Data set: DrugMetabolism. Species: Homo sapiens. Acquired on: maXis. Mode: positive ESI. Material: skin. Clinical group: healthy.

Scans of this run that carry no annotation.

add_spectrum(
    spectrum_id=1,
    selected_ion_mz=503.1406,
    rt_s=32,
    peaks=[(178.019,53.1),(291.975,53.1),(339.119,48.4),(341.097,100.0),(342.098,68.7),(369.005,56.2),(371.028,56.2),(380.150,51.6),(448.106,50.0),(501.148,62.5)]
)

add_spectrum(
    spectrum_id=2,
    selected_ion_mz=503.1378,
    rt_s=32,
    peaks=[(192.072,8.9),(216.073,6.0),(337.104,6.2),(341.047,8.0),(341.085,17.9),(342.093,8.7),(371.034,8.0),(413.068,7.1),(471.245,6.4),(503.137,100.0)]
)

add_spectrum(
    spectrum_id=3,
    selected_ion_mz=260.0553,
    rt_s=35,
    peaks=[(97.052,100.0),(109.020,54.3),(174.008,71.4),(178.055,57.1),(195.958,54.3),(205.947,80.0),(215.025,68.6),(219.057,62.8),(242.107,54.3),(244.994,71.4)]
)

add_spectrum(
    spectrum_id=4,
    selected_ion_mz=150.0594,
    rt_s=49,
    peaks=[(105.029,93.1),(121.966,20.9),(131.999,80.3),(150.061,100.0)]
)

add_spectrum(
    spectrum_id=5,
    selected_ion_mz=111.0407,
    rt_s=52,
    peaks=[(86.998,8.0),(111.041,100.0)]
)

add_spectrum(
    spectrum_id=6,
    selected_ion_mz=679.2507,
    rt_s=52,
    peaks=[(284.867,5.7),(337.104,66.8),(338.105,23.3),(339.107,8.2),(365.136,100.0),(366.135,30.1),(512.122,6.7),(534.885,5.7),(545.118,5.7),(564.978,5.5)]
)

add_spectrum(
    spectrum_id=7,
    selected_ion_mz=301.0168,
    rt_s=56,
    peaks=[(145.045,6.6),(163.102,9.3),(168.068,6.6),(185.080,14.6),(186.088,23.2),(204.036,8.8),(221.059,100.0),(222.063,16.3),(223.057,20.0),(235.032,11.2)]
)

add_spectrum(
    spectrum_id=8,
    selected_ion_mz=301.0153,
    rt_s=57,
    peaks=[(159.080,5.3),(185.085,8.7),(186.089,26.0),(187.088,7.2),(204.032,4.9),(206.067,6.1),(221.057,100.0),(222.058,13.6),(223.053,24.2),(301.013,19.1)]
)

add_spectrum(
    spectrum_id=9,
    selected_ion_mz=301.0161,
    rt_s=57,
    peaks=[(105.029,4.0),(185.082,6.1),(186.089,21.9),(204.034,6.6),(221.058,100.0),(222.059,19.4),(223.055,21.4),(224.064,3.5),(230.869,3.2),(301.013,13.4)]
)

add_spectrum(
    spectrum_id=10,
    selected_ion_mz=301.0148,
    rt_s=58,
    peaks=[(185.081,8.6),(186.089,14.6),(187.085,3.2),(204.036,2.2),(221.058,100.0),(222.061,7.5),(223.054,16.6),(239.159,2.0),(284.154,2.2),(294.869,2.4)]
)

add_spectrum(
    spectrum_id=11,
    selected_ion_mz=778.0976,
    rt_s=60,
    peaks=[(157.081,100.0),(284.864,6.9),(292.099,6.6),(337.104,7.2),(575.106,6.9),(603.441,6.9),(641.928,7.5),(644.012,16.6),(649.020,6.6),(741.032,10.0)]
)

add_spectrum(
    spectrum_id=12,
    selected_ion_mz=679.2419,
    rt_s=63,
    peaks=[(149.055,4.1),(205.086,4.4),(337.058,7.8),(337.101,39.9),(338.108,8.7),(365.137,100.0),(366.139,40.3),(367.132,6.6),(457.995,3.7),(534.301,4.5)]
)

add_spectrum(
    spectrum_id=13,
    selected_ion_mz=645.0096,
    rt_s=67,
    peaks=[(303.007,56.1),(332.152,96.5),(337.103,100.0),(446.076,40.3),(486.531,45.6),(487.972,54.4),(557.598,42.1),(563.079,45.6),(624.344,54.4),(645.011,61.4)]
)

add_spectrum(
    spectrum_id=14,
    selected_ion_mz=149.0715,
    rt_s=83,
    peaks=[(105.029,100.0),(106.032,19.6),(121.020,15.5)]
)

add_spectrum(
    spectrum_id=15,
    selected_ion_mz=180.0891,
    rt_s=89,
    peaks=[(125.092,5.4),(139.963,8.7),(142.061,8.7),(143.103,10.8),(159.975,8.2),(162.079,12.6),(168.070,7.5),(169.054,6.7),(171.084,100.0),(180.089,65.8)]
)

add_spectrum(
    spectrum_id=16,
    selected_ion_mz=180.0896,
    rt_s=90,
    peaks=[(125.092,2.6),(137.033,4.7),(144.064,10.2),(144.106,4.2),(169.093,2.6),(169.195,4.2),(170.060,7.3),(171.083,79.9),(173.076,4.6),(180.089,100.0)]
)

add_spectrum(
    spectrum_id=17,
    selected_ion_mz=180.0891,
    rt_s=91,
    peaks=[(107.083,12.8),(134.941,9.3),(136.027,8.2),(143.109,18.3),(162.085,6.8),(171.083,82.8),(171.801,6.6),(173.048,6.8),(173.086,9.3),(180.089,100.0)]
)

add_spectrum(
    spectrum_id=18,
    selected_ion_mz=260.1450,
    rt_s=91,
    peaks=[(143.103,30.6),(144.105,6.5),(171.084,14.0),(178.992,6.3),(180.089,100.0),(187.098,8.9),(199.058,6.3),(231.074,8.0),(233.037,7.2),(243.032,7.5)]
)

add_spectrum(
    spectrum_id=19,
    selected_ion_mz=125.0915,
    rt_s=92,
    peaks=[(79.051,10.2),(84.943,6.8),(96.042,6.8),(97.096,7.6),(106.988,7.6),(107.083,17.3),(108.080,7.6),(119.040,6.8),(119.055,8.2),(125.092,100.0)]
)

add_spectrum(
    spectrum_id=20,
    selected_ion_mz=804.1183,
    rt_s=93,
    peaks=[(183.054,8.2),(183.099,100.0),(184.101,19.3),(285.865,3.8),(367.150,3.1),(467.712,4.3),(526.908,3.0),(633.966,3.0),(644.014,14.9),(645.036,4.1)]
)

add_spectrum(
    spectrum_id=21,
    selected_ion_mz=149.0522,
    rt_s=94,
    peaks=[(105.029,100.0),(130.961,17.9),(145.845,25.6)]
)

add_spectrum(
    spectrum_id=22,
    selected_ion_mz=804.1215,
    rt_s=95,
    peaks=[(182.082,9.8),(183.068,7.5),(183.098,100.0),(184.100,16.0),(336.946,6.9),(546.582,9.1),(622.030,9.1),(637.125,6.9),(644.012,15.1),(740.906,6.9)]
)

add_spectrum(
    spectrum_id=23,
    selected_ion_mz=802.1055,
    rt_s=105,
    peaks=[(181.083,100.0),(182.085,11.3),(182.106,9.3),(183.098,36.4),(303.139,6.3),(525.879,6.5),(548.383,5.9),(624.223,6.3),(644.015,16.4),(661.715,5.9)]
)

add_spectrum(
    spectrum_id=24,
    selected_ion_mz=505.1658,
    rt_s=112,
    peaks=[(261.062,7.8),(287.062,11.1),(299.011,7.3),(337.102,13.0),(357.098,7.8),(398.870,6.2),(410.989,7.3),(444.066,6.2),(451.110,7.6),(505.166,100.0)]
)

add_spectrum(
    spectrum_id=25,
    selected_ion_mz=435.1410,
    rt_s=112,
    peaks=[(118.916,9.3),(151.032,23.4),(152.043,14.1),(181.049,15.5),(189.052,11.4),(303.087,100.0),(304.086,21.4),(336.906,10.3),(366.138,12.1),(379.066,10.7)]
)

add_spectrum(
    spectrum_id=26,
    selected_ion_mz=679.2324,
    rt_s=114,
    peaks=[(209.016,5.0),(315.086,5.2),(337.104,43.8),(365.065,6.6),(365.135,100.0),(366.140,29.0),(367.145,11.4),(480.144,5.4),(522.028,6.4),(587.559,8.8)]
)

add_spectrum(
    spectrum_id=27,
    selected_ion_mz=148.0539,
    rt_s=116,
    peaks=[(91.942,38.6),(96.990,29.8),(105.030,100.0)]
)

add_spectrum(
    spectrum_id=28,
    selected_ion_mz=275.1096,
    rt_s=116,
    peaks=[(85.022,7.4),(170.969,8.1),(217.106,14.6),(220.073,7.7),(232.965,9.6),(235.033,8.1),(236.023,9.9),(250.949,9.3),(259.110,7.7),(275.112,100.0)]
)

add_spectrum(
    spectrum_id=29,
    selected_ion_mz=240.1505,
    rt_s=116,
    peaks=[(89.055,100.0),(90.056,7.8),(105.029,8.3),(133.055,5.2),(133.082,77.1),(134.092,9.7),(151.096,16.6),(163.074,9.9),(177.111,21.5),(195.124,10.2)]
)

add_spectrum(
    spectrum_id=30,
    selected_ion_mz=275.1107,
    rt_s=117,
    peaks=[(107.063,8.2),(120.037,7.2),(137.026,8.7),(198.086,5.2),(213.911,5.0),(216.118,4.0),(216.944,6.5),(233.140,5.0),(241.136,6.0),(275.108,100.0)]
)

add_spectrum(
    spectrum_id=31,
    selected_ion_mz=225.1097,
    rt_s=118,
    peaks=[(105.029,7.6),(107.120,12.2),(152.066,10.2),(165.089,7.6),(166.109,11.8),(179.043,10.2),(182.020,9.9),(205.051,9.9),(210.070,8.9),(225.108,100.0)]
)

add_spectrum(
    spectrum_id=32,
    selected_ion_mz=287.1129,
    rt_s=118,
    peaks=[(125.098,6.4),(152.029,6.6),(154.944,5.9),(180.000,7.8),(205.060,7.6),(210.053,7.6),(223.070,6.4),(239.920,5.9),(240.910,7.1),(287.114,100.0)]
)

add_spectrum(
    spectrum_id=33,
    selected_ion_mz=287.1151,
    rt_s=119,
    peaks=[(116.062,11.9),(145.038,9.7),(149.056,7.3),(214.109,7.0),(220.120,7.6),(224.096,7.9),(226.098,7.9),(227.060,7.0),(229.071,8.2),(287.114,100.0)]
)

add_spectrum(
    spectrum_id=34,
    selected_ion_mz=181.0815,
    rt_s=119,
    peaks=[(95.046,8.3),(123.080,9.1),(125.009,7.1),(125.058,9.1),(133.028,8.3),(141.959,7.7),(159.961,12.4),(163.078,7.7),(172.952,7.4),(181.084,100.0)]
)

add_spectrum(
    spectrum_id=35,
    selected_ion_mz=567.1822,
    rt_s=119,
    peaks=[(147.041,7.6),(277.074,5.1),(285.063,6.3),(303.086,100.0),(304.091,14.6),(337.107,13.4),(357.738,7.4),(365.132,14.5),(435.129,33.5),(436.136,5.6)]
)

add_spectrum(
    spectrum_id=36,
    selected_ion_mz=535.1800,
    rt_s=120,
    peaks=[(113.028,8.6),(225.105,17.5),(246.980,9.2),(337.068,12.3),(337.105,38.0),(341.915,21.8),(447.048,10.4),(478.898,9.2),(487.547,21.5),(535.185,100.0)]
)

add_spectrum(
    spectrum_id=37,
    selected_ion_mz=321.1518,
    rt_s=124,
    peaks=[(182.071,7.2),(200.035,6.5),(219.092,8.6),(223.092,9.6),(233.079,7.5),(243.062,11.7),(260.125,7.7),(261.060,9.6),(303.140,35.5),(321.155,100.0)]
)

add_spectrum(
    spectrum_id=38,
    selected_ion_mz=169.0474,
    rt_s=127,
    peaks=[(81.027,10.1),(109.025,26.6),(109.061,8.0),(109.096,7.5),(110.989,7.2),(111.041,9.8),(126.030,7.5),(141.053,66.9),(154.023,14.7),(169.046,100.0)]
)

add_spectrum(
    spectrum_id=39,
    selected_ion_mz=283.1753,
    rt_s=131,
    peaks=[(89.054,94.0),(133.083,100.0),(134.088,15.4),(177.108,40.2),(195.122,8.2),(219.041,5.9),(239.150,8.3),(265.148,7.3),(267.162,6.5),(283.177,75.6)]
)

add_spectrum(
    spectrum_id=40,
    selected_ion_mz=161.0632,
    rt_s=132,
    peaks=[(126.041,8.4),(127.069,3.4),(129.036,4.0),(133.096,4.0),(139.028,2.7),(139.047,14.2),(139.073,3.0),(143.056,2.3),(148.055,10.5),(161.062,100.0)]
)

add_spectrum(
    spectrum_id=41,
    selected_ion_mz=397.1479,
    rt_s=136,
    peaks=[(181.128,8.9),(185.083,15.4),(223.078,17.5),(225.105,10.3),(233.114,8.9),(235.094,9.6),(296.126,10.3),(337.104,14.0),(395.147,11.3),(397.147,100.0)]
)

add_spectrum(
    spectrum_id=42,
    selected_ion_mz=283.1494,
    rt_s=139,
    peaks=[(121.023,47.5),(162.048,47.5),(178.054,52.5),(202.132,70.5),(206.117,47.5),(207.065,47.5),(216.113,47.5),(241.078,50.8),(265.140,65.6),(281.142,100.0)]
)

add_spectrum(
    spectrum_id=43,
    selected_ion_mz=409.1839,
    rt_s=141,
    peaks=[(164.075,5.9),(167.024,6.3),(181.083,9.1),(187.051,5.9),(247.082,10.2),(267.077,11.3),(277.033,6.5),(317.131,6.1),(407.143,11.5),(409.189,100.0)]
)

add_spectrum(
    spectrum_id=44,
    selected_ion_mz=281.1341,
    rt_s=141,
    peaks=[(125.060,10.8),(128.967,9.8),(180.107,8.5),(220.882,8.5),(238.178,8.8),(242.013,9.5),(245.054,11.5),(262.115,13.9),(267.065,9.2),(281.137,100.0)]
)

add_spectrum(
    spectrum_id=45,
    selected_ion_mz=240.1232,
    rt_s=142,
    peaks=[(126.024,6.9),(126.050,36.7),(147.114,7.2),(163.072,28.2),(172.989,8.5),(181.060,6.4),(198.964,7.4),(211.077,6.1),(222.020,9.6),(240.122,100.0)]
)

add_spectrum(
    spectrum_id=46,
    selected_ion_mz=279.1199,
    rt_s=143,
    peaks=[(105.030,7.4),(139.050,7.4),(155.111,6.9),(157.048,6.5),(159.064,6.5),(164.040,7.2),(209.069,7.9),(233.237,7.4),(271.963,10.8),(279.119,100.0)]
)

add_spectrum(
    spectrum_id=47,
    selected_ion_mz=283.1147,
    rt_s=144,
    peaks=[(223.033,13.0),(243.147,12.1),(259.028,32.3),(260.056,10.9),(265.055,11.5),(265.142,58.1),(268.076,40.1),(268.888,11.2),(281.134,46.3),(283.116,100.0)]
)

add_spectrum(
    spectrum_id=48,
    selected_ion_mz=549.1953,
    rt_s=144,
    peaks=[(279.123,6.4),(281.137,14.8),(283.114,10.2),(283.150,16.5),(337.104,42.5),(338.101,8.3),(339.109,6.7),(365.135,30.6),(387.138,11.7),(549.194,100.0)]
)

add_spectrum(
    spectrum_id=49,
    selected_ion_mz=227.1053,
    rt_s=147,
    peaks=[(83.040,6.2),(121.063,6.8),(137.090,8.7),(161.060,9.5),(181.124,7.0),(184.958,6.4),(185.988,7.6),(203.091,6.6),(206.093,6.6),(227.104,100.0)]
)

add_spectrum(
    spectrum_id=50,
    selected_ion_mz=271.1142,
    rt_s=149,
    peaks=[(123.084,8.1),(124.076,7.9),(149.058,11.2),(153.089,8.4),(169.098,12.2),(187.085,10.3),(193.073,7.2),(237.162,9.3),(264.996,8.1),(271.115,100.0)]
)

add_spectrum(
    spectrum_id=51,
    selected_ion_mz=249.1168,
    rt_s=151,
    peaks=[(129.067,32.7),(159.077,31.4),(161.093,52.9),(171.078,40.5),(175.094,27.4),(189.087,44.4),(199.070,33.3),(204.071,54.9),(205.086,100.0),(213.110,39.9)]
)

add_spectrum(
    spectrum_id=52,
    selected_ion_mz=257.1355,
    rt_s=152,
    peaks=[(95.071,11.9),(109.072,9.1),(139.050,12.2),(139.079,11.6),(149.061,10.4),(153.087,12.8),(194.076,8.8),(205.034,12.8),(239.126,16.5),(257.135,100.0)]
)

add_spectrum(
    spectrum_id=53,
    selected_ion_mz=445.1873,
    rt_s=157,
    peaks=[(123.043,42.6),(133.084,18.7),(151.036,24.4),(181.050,14.9),(247.129,16.5),(275.128,22.8),(293.140,100.0),(294.139,13.8),(303.086,41.7),(445.190,34.7)]
)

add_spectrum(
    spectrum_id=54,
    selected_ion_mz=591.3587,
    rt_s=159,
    peaks=[(89.054,35.0),(133.084,100.0),(177.109,35.2),(275.128,14.8),(293.130,15.7),(337.108,45.9),(366.135,15.0),(371.231,15.0),(402.136,16.4),(589.165,19.0)]
)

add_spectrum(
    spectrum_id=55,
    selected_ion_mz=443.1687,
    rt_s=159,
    peaks=[(123.039,14.0),(249.110,8.1),(275.125,9.3),(277.148,8.1),(293.139,19.5),(303.082,24.1),(305.143,12.0),(427.178,9.0),(441.221,10.8),(443.166,100.0)]
)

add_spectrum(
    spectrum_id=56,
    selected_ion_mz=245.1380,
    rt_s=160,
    peaks=[(97.096,15.8),(107.078,12.4),(125.093,14.6),(171.101,11.0),(189.107,24.2),(190.077,9.3),(193.129,10.7),(211.132,19.4),(215.004,12.7),(245.141,100.0)]
)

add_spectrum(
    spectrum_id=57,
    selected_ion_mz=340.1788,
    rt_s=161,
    peaks=[(97.063,2.4),(163.071,8.3),(181.049,4.1),(222.255,2.6),(307.189,2.6),(337.105,2.8),(338.110,32.5),(338.169,5.2),(338.210,2.4),(340.180,100.0)]
)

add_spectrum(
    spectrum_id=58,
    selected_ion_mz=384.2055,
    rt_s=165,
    peaks=[(133.082,1.8),(144.079,3.3),(211.096,1.5),(275.128,1.5),(288.073,1.5),(357.045,1.5),(378.166,1.6),(381.694,4.5),(382.205,7.2),(384.205,100.0)]
)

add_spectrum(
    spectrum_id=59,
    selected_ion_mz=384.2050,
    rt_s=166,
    peaks=[(75.040,3.8),(123.037,4.6),(197.083,3.7),(221.016,3.9),(253.012,4.0),(311.107,4.7),(324.079,4.3),(365.192,4.3),(382.189,8.3),(384.207,100.0)]
)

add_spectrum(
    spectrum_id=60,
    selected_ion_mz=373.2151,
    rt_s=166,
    peaks=[(89.054,14.1),(135.115,22.8),(144.073,22.5),(175.149,14.4),(189.165,14.4),(193.157,48.3),(211.167,100.0),(212.169,12.8),(285.113,15.1),(371.232,12.4)]
)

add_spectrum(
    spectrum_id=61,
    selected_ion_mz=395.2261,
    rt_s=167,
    peaks=[(89.055,82.3),(133.081,59.9),(144.074,81.5),(166.088,100.0),(177.110,57.8),(188.102,52.6),(211.092,72.5),(232.127,44.4),(263.083,38.4),(393.184,53.9)]
)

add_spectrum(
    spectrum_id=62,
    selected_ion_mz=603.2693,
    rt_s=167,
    peaks=[(209.047,1.3),(227.059,5.4),(245.068,10.7),(246.073,1.5),(263.080,12.2),(264.083,1.3),(415.165,100.0),(416.168,20.5),(417.171,4.1),(433.175,5.3)]
)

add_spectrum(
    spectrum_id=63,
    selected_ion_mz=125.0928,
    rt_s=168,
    peaks=[(79.050,5.7),(81.065,18.3),(83.079,10.2),(97.097,15.2),(125.094,100.0)]
)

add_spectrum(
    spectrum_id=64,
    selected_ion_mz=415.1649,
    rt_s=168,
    peaks=[(89.055,3.3),(173.064,2.8),(209.048,3.2),(227.060,12.1),(245.069,29.2),(263.080,63.6),(264.085,3.8),(281.077,2.3),(413.212,6.6),(415.163,100.0)]
)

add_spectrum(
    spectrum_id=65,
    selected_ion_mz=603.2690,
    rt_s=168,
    peaks=[(227.058,4.9),(245.069,11.8),(246.075,1.5),(263.080,11.6),(291.123,1.7),(337.102,1.4),(415.164,100.0),(416.168,20.7),(417.164,1.8),(433.179,4.8)]
)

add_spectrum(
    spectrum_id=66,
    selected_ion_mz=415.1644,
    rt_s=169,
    peaks=[(89.054,58.6),(133.081,30.7),(144.075,23.4),(188.105,22.5),(210.116,28.8),(227.058,24.0),(245.070,50.1),(263.080,90.1),(413.210,27.8),(415.164,100.0)]
)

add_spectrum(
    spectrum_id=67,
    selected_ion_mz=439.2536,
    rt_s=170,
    peaks=[(87.039,21.4),(89.055,87.7),(133.083,100.0),(144.075,82.8),(166.086,71.3),(177.110,37.1),(188.103,76.6),(210.114,24.9),(221.142,16.4),(437.251,36.8)]
)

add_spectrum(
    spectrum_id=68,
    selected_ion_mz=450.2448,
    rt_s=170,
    peaks=[(89.056,1.8),(133.084,3.1),(188.102,4.3),(210.113,3.1),(254.143,2.3),(439.240,1.5),(447.244,2.6),(447.739,6.7),(448.238,3.3),(450.244,100.0)]
)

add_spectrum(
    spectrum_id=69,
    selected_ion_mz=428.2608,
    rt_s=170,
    peaks=[(89.054,96.0),(124.079,30.6),(133.083,100.0),(134.087,15.8),(155.097,48.9),(177.112,32.1),(199.122,37.5),(221.135,48.4),(243.160,24.2),(301.060,18.5)]
)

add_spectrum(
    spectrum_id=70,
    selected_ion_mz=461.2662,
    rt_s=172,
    peaks=[(89.055,100.0),(133.082,79.2),(135.102,15.9),(144.075,70.3),(166.088,57.9),(177.111,39.8),(181.046,16.4),(210.114,49.7),(221.137,21.5),(232.130,23.2)]
)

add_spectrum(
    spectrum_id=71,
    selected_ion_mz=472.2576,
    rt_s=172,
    peaks=[(89.054,5.9),(261.103,2.1),(283.158,2.3),(461.268,3.4),(461.781,3.8),(469.254,9.5),(469.746,8.8),(470.252,4.4),(470.303,2.0),(472.257,100.0)]
)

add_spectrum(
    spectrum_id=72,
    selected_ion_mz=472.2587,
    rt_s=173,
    peaks=[(87.039,8.0),(89.055,29.2),(102.063,11.6),(133.083,31.7),(155.098,7.7),(177.111,27.3),(265.154,7.1),(469.747,9.8),(470.259,7.2),(472.258,100.0)]
)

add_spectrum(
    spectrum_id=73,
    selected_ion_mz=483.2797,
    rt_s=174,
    peaks=[(89.053,64.6),(133.083,100.0),(144.076,27.3),(166.089,32.5),(177.112,46.8),(188.103,44.8),(210.116,41.6),(480.760,16.6),(481.267,27.6),(483.283,19.8)]
)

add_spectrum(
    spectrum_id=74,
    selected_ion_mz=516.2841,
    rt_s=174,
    peaks=[(89.056,4.6),(133.084,3.4),(166.090,4.0),(188.100,6.0),(505.295,6.6),(505.780,3.6),(513.270,10.5),(513.774,5.2),(514.285,2.8),(516.283,100.0)]
)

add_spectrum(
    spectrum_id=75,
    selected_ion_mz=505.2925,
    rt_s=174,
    peaks=[(89.055,67.9),(133.082,100.0),(144.074,80.4),(166.089,39.5),(177.110,27.2),(188.101,72.8),(210.111,28.2),(221.136,37.9),(232.130,29.8),(254.141,47.6)]
)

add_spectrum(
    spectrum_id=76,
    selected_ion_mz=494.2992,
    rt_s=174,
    peaks=[(80.049,28.6),(89.055,100.0),(102.061,36.1),(124.079,30.1),(133.083,95.1),(155.101,25.7),(177.109,52.2),(199.123,21.8),(221.140,34.0),(283.151,20.3)]
)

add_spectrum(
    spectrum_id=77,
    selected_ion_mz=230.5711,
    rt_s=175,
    peaks=[(105.029,100.0),(106.033,13.0),(149.058,19.1),(160.988,13.2),(163.025,30.1),(179.000,16.3),(197.011,39.0),(207.053,17.0),(215.021,51.0),(225.065,22.0)]
)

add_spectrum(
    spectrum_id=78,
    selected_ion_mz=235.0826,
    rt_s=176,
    peaks=[(105.029,12.1),(149.053,4.6),(194.973,4.9),(233.078,100.0),(235.083,90.8)]
)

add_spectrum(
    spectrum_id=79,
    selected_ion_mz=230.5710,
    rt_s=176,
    peaks=[(105.029,100.0),(106.034,15.4),(149.057,19.0),(160.988,13.5),(163.025,16.6),(179.001,16.2),(197.011,38.1),(207.052,24.7),(215.021,48.7),(225.064,17.5)]
)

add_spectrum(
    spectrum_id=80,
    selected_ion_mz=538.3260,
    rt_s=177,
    peaks=[(89.054,55.0),(133.082,100.0),(155.098,20.7),(161.112,10.2),(177.110,45.4),(199.122,19.7),(221.139,27.2),(230.068,49.6),(535.283,14.9),(536.300,10.5)]
)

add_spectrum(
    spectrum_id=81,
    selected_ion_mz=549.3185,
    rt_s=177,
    peaks=[(89.056,1.8),(133.081,5.5),(166.084,2.3),(177.110,2.3),(210.113,2.7),(233.078,11.3),(276.157,2.2),(337.104,100.0),(338.110,17.6),(339.110,2.2)]
)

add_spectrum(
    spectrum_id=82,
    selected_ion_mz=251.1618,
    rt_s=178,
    peaks=[(124.088,8.2),(145.104,5.4),(149.086,5.4),(157.016,5.4),(162.055,7.3),(196.112,6.5),(205.131,5.0),(232.085,5.2),(237.104,5.2),(251.163,100.0)]
)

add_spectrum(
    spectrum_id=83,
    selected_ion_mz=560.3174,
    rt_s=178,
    peaks=[(87.039,21.2),(89.055,62.4),(102.064,25.7),(133.082,100.0),(177.109,34.9),(199.127,25.7),(221.139,33.3),(265.165,23.7),(337.108,21.7),(557.305,23.7)]
)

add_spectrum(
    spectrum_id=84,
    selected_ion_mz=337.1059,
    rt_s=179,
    peaks=[(221.076,0.7),(295.048,1.0),(301.180,0.6),(313.063,0.5),(335.109,0.7),(335.181,12.1),(337.105,100.0)]
)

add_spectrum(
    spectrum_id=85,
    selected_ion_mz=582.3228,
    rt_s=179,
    peaks=[(89.056,11.6),(133.083,18.7),(166.084,5.2),(177.110,24.3),(221.138,9.3),(337.106,8.6),(579.314,8.3),(579.833,6.9),(580.348,6.8),(582.320,100.0)]
)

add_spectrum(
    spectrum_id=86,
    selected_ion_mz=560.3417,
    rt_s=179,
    peaks=[(89.055,39.2),(124.074,22.6),(133.081,34.8),(155.096,27.0),(177.109,66.6),(221.135,20.6),(247.064,20.9),(335.188,27.7),(337.104,100.0),(349.169,20.6)]
)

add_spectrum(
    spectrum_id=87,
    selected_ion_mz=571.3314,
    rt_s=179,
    peaks=[(89.053,43.1),(133.081,26.7),(144.075,24.0),(188.100,36.0),(232.133,18.8),(255.143,17.1),(285.077,31.5),(365.136,100.0),(568.307,21.9),(569.320,29.1)]
)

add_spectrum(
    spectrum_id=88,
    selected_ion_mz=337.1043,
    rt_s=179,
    peaks=[(154.930,0.5),(175.147,0.5),(197.073,0.5),(264.117,0.7),(281.140,0.5),(291.157,0.6),(303.183,0.6),(335.103,0.6),(335.183,20.1),(337.105,100.0)]
)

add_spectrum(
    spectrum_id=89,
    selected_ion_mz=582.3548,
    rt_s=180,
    peaks=[(89.056,46.1),(133.083,100.0),(146.092,30.0),(155.095,19.5),(177.109,27.8),(199.124,33.4),(243.153,25.1),(265.161,21.9),(579.337,20.7),(580.331,24.9)]
)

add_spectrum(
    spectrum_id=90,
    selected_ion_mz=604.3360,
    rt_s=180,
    peaks=[(89.055,14.7),(124.079,6.6),(133.082,17.4),(155.095,7.9),(177.109,19.9),(221.136,7.3),(243.148,8.4),(337.103,12.8),(601.325,12.9),(604.335,100.0)]
)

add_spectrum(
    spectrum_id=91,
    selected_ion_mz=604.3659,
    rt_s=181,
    peaks=[(89.055,51.3),(124.078,32.2),(133.082,75.9),(146.093,36.4),(155.095,60.2),(177.111,100.0),(199.125,26.4),(337.106,34.1),(351.213,31.1),(365.134,33.7)]
)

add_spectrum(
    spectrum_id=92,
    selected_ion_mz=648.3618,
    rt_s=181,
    peaks=[(89.055,8.5),(133.081,7.9),(277.101,7.9),(336.192,6.5),(337.105,100.0),(338.108,9.6),(443.200,22.4),(645.879,11.2),(646.386,5.5),(648.362,88.0)]
)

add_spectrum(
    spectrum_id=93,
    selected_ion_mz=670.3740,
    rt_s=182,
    peaks=[(80.049,9.1),(89.054,11.1),(133.080,7.6),(177.111,8.5),(221.136,11.1),(415.136,7.2),(659.888,7.1),(667.910,6.8),(668.398,11.2),(670.373,100.0)]
)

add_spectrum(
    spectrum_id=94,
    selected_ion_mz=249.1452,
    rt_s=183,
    peaks=[(83.045,2.4),(95.080,2.1),(129.047,2.0),(167.062,2.4),(197.011,2.2),(215.094,2.4),(220.068,2.0),(227.111,4.1),(227.261,2.8),(249.145,100.0)]
)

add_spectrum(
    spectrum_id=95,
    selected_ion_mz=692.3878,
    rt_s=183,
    peaks=[(89.054,8.8),(346.260,10.4),(351.218,23.1),(362.241,8.5),(378.116,7.8),(483.171,7.0),(689.384,13.2),(689.904,14.4),(690.414,8.7),(692.387,100.0)]
)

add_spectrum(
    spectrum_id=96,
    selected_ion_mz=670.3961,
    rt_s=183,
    peaks=[(133.084,60.0),(167.065,77.1),(199.122,90.0),(221.141,100.0),(250.102,78.6),(355.280,75.7),(503.291,60.0),(667.193,58.5),(667.344,58.5),(668.389,78.6)]
)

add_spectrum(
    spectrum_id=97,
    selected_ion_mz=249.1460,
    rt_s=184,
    peaks=[(137.056,7.6),(162.080,7.1),(188.066,7.3),(191.097,7.1),(193.043,6.2),(193.115,6.4),(196.103,7.1),(196.998,6.9),(216.056,6.9),(249.145,100.0)]
)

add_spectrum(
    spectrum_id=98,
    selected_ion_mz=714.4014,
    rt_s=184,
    peaks=[(177.113,12.1),(185.095,8.3),(233.080,9.6),(323.188,8.9),(345.208,8.5),(351.177,11.2),(371.102,10.4),(711.372,8.3),(711.895,10.4),(714.399,100.0)]
)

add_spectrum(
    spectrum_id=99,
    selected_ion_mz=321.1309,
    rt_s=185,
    peaks=[(105.027,3.9),(168.072,2.3),(201.081,2.4),(213.106,2.8),(232.169,2.5),(233.069,3.2),(260.166,2.4),(319.115,19.6),(319.150,11.3),(321.131,100.0)]
)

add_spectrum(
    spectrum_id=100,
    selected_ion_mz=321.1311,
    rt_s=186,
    peaks=[(199.093,8.3),(212.087,8.6),(233.097,8.6),(253.110,8.3),(268.109,8.3),(303.090,9.9),(305.163,8.3),(319.163,9.7),(319.249,9.7),(321.131,100.0)]
)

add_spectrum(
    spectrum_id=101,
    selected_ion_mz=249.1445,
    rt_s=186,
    peaks=[(141.087,5.4),(163.039,3.3),(175.110,4.2),(179.074,3.8),(195.089,5.2),(209.117,5.0),(229.125,4.4),(232.141,3.6),(238.060,4.8),(249.144,100.0)]
)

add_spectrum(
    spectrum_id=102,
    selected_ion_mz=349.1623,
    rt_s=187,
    peaks=[(83.046,8.5),(141.053,9.8),(149.059,13.5),(181.049,7.1),(233.026,7.3),(272.107,7.3),(281.119,8.5),(293.174,12.4),(347.188,12.1),(349.161,100.0)]
)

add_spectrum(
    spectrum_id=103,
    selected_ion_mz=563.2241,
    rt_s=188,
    peaks=[(133.084,5.6),(177.109,4.5),(188.107,3.4),(231.120,3.5),(249.110,15.6),(249.144,4.9),(251.119,4.3),(335.189,3.8),(337.105,100.0),(338.107,12.9)]
)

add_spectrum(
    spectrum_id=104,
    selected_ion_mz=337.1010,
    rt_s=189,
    peaks=[(113.127,0.8),(119.082,0.6),(195.112,0.5),(199.067,0.6),(259.087,0.8),(261.120,0.6),(327.152,0.6),(335.142,2.0),(335.182,6.0),(337.104,100.0)]
)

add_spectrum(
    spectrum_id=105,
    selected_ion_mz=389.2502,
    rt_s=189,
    peaks=[(113.055,4.4),(121.065,3.5),(125.102,3.7),(163.108,6.7),(213.091,3.5),(233.104,4.3),(285.104,5.3),(307.130,4.0),(347.250,3.7),(389.250,100.0)]
)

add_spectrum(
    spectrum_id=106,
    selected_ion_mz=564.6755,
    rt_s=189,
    peaks=[(89.055,15.7),(133.083,11.0),(155.098,17.7),(161.059,13.0),(181.049,11.0),(249.111,12.0),(337.106,100.0),(338.108,29.9),(365.131,19.6),(501.114,11.3)]
)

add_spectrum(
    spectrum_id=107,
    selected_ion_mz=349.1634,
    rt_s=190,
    peaks=[(145.052,2.4),(145.101,1.7),(165.125,2.3),(183.063,1.6),(193.087,1.6),(293.160,1.6),(329.159,1.6),(347.142,4.0),(347.177,3.6),(349.162,100.0)]
)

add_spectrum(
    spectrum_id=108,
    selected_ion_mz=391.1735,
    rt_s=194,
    peaks=[(189.104,2.7),(213.112,7.7),(227.127,4.6),(231.128,3.3),(245.140,5.0),(355.207,7.9),(373.224,28.7),(389.160,3.1),(389.195,16.7),(391.172,100.0)]
)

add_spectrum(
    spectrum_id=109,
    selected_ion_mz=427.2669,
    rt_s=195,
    peaks=[(185.113,1.6),(254.102,1.7),(277.218,1.5),(331.200,1.6),(368.195,1.5),(399.121,1.5),(424.211,1.5),(425.213,11.2),(425.256,4.6),(427.269,100.0)]
)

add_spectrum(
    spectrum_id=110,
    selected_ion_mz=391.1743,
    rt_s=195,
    peaks=[(198.153,5.0),(205.084,7.5),(228.051,5.0),(231.125,11.4),(235.153,5.2),(245.142,6.2),(373.218,13.4),(375.228,5.9),(389.195,26.5),(391.173,100.0)]
)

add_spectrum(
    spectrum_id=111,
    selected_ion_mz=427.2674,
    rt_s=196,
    peaks=[(169.089,2.9),(285.029,2.7),(289.074,2.9),(327.197,2.9),(367.176,4.4),(367.213,2.7),(371.229,2.6),(425.219,9.5),(425.256,12.3),(427.267,100.0)]
)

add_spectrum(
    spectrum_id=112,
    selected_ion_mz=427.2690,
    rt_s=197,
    peaks=[(130.040,7.7),(149.056,7.5),(165.052,10.0),(207.098,8.4),(277.149,7.7),(319.160,9.1),(351.215,13.9),(424.751,7.5),(425.241,13.5),(427.266,100.0)]
)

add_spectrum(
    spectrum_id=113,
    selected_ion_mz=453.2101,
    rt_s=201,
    peaks=[(209.076,7.2),(287.131,5.7),(309.170,5.9),(334.749,5.3),(335.192,7.9),(336.191,9.1),(393.224,14.1),(394.236,5.6),(451.262,50.0),(453.212,100.0)]
)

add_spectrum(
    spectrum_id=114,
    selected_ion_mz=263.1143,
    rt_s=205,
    peaks=[(139.071,1.9),(261.109,100.0),(263.117,25.8)]
)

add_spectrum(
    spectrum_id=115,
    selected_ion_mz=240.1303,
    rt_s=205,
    peaks=[(99.075,1.1),(105.029,21.6),(106.032,1.4),(117.087,11.8),(123.043,2.2),(163.073,100.0),(164.077,7.9)]
)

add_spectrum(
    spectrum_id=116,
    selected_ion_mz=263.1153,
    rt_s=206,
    peaks=[(139.070,1.5),(261.108,100.0),(263.116,26.9)]
)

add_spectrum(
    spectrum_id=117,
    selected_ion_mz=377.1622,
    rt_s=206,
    peaks=[(109.096,1.5),(149.059,2.7),(197.013,2.4),(197.079,6.5),(206.083,2.2),(258.100,100.0),(259.101,10.4),(295.085,6.5),(313.100,1.8),(375.182,3.2)]
)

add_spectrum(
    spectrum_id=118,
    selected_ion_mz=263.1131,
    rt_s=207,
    peaks=[(139.055,2.6),(160.989,5.2),(206.068,3.4),(217.162,2.6),(224.137,2.2),(227.174,3.8),(255.167,2.6),(261.056,3.8),(261.109,100.0),(263.117,35.3)]
)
